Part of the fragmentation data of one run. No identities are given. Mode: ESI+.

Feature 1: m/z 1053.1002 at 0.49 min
| m/z | rel. int. |
|---|---|
| 132.102 | 136 |
| 175.004 | 37 |
| 220.035 | 43 |
| 306.076 | 36 |
| 460.951 | 38 |
| 918.132 | 38 |
| 922.008 | 999 |
| 922.140 | 56 |
| 923.016 | 167 |
| 924.014 | 64 |

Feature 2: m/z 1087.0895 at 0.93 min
| m/z | rel. int. |
|---|---|
| 120.084 | 66 |
| 166.090 | 222 |
| 226.026 | 42 |
| 291.043 | 91 |
| 306.063 | 50 |
| 322.068 | 48 |
| 922.007 | 999 |
| 923.007 | 312 |
| 924.011 | 38 |

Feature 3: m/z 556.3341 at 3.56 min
| m/z | rel. int. |
|---|---|
| 45.975 | 110 |
| 84.080 | 110 |
| 120.083 | 112 |
| 129.100 | 148 |
| 173.129 | 148 |
| 185.164 | 271 |
| 208.106 | 126 |
| 213.161 | 130 |
| 231.098 | 999 |
| 304.154 | 140 |

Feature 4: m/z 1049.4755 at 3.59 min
| m/z | rel. int. |
|---|---|
| 228.182 | 158 |
| 296.154 | 140 |
| 317.152 | 162 |
| 512.231 | 153 |
| 625.297 | 151 |
| 630.220 | 151 |
| 635.302 | 181 |
| 944.440 | 146 |
| 977.107 | 158 |
| 1049.471 | 999 |

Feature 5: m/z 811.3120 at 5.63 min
| m/z | rel. int. |
|---|---|
| 133.009 | 109 |
| 135.000 | 99 |
| 176.065 | 82 |
| 412.934 | 91 |
| 415.065 | 91 |
| 425.138 | 999 |
| 426.140 | 369 |
| 427.135 | 83 |
| 428.145 | 85 |
| 756.459 | 102 |

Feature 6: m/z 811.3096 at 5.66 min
| m/z | rel. int. |
|---|---|
| 176.068 | 66 |
| 184.077 | 104 |
| 273.178 | 70 |
| 295.088 | 66 |
| 409.161 | 180 |
| 424.420 | 64 |
| 425.136 | 999 |
| 426.138 | 421 |
| 427.134 | 230 |
| 535.552 | 64 |

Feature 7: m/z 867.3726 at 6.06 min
| m/z | rel. int. |
|---|---|
| 135.004 | 63 |
| 203.050 | 60 |
| 207.997 | 65 |
| 437.192 | 157 |
| 453.080 | 77 |
| 453.169 | 999 |
| 454.171 | 383 |
| 455.172 | 121 |
| 601.161 | 66 |
| 605.573 | 90 |

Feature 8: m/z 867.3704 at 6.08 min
| m/z | rel. int. |
|---|---|
| 268.891 | 30 |
| 342.950 | 25 |
| 437.192 | 55 |
| 438.195 | 31 |
| 453.168 | 999 |
| 454.173 | 242 |
| 455.169 | 178 |
| 456.172 | 48 |
| 548.222 | 27 |
| 649.048 | 28 |

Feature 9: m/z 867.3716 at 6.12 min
| m/z | rel. int. |
|---|---|
| 437.192 | 28 |
| 453.168 | 999 |
| 454.171 | 274 |
| 455.170 | 135 |
| 456.168 | 22 |

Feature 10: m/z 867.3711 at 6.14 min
| m/z | rel. int. |
|---|---|
| 437.194 | 46 |
| 453.168 | 999 |
| 454.171 | 312 |
| 455.171 | 156 |
| 456.171 | 39 |

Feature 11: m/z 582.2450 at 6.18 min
| m/z | rel. int. |
|---|---|
| 253.087 | 107 |
| 261.032 | 121 |
| 306.977 | 111 |
| 308.036 | 109 |
| 379.054 | 158 |
| 437.195 | 999 |
| 437.258 | 142 |
| 438.196 | 261 |
| 439.208 | 193 |
| 565.300 | 136 |

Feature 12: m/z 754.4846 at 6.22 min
| m/z | rel. int. |
|---|---|
| 132.989 | 160 |
| 335.048 | 127 |
| 437.192 | 999 |
| 438.199 | 482 |
| 439.192 | 300 |
| 440.199 | 127 |
| 539.040 | 124 |
| 573.491 | 138 |
| 607.136 | 133 |
| 617.263 | 129 |

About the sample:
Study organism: Homo sapiens
Acquired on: maXis
Preparation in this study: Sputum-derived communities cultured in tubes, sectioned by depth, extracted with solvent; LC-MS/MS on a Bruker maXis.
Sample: material: sputum culture section
Study: 3D WinCF Tubes
